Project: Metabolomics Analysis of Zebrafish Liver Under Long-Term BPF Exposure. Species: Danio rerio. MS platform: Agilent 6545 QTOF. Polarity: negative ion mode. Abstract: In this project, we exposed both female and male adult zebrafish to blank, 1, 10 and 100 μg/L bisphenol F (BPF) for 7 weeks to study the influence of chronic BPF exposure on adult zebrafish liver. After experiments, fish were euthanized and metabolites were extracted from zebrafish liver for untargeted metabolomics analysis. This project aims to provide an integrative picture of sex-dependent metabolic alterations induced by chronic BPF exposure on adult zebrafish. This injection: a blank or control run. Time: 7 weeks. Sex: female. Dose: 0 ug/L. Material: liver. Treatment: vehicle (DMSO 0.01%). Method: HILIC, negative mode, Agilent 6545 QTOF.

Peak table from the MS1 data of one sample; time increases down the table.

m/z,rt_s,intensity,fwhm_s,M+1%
101.0,271,3.3e2,32,-
343.1,272,4.1e2,6,-
141.0,273,4.3e2,29,-
209.0,276,4.0e2,13,-
157.1,276,2.8e2,12,-
306.1,278,3.5e2,4,-
184.1,280,4.1e2,11,-
229.1,280,3.9e2,4,-
300.0,280,3.8e2,4,-
89.0,280,3.7e2,21,-
102.1,281,4.1e2,6,-
174.0,281,3.8e2,8,-
157.1,281,3.5e2,6,-
310.9,291,3.6e2,5,-
320.0,291,3.1e2,4,-
311.2,292,3.8e2,5,-
414.9,293,3.6e2,4,-
187.1,293,3.1e2,6,-
258.9,294,3.6e2,40,-
87.0,294,3.0e2,20,-
140.1,295,4.1e2,38,-
143.1,295,4.0e2,36,-
87.0,295,3.5e2,9,-
165.0,301,3.9e2,11,-
226.0,301,3.8e2,12,-
136.9,302,3.8e2,5,-
133.0,302,2.9e2,7,-
256.2,302,2.6e2,6,-
160.9,303,3.3e2,7,-
259.8,304,4.1e2,7,-
117.0,304,4.1e2,47,-
157.1,304,3.9e2,25,-
239.0,312,4.1e2,5,-
335.0,313,4.0e2,4,-
152.0,314,3.5e2,9,-
171.0,314,3.2e2,5,-
169.1,316,3.9e2,19,-
132.0,316,3.7e2,6,-
105.9,316,2.9e2,18,-
85.0,316,2.7e2,14,-
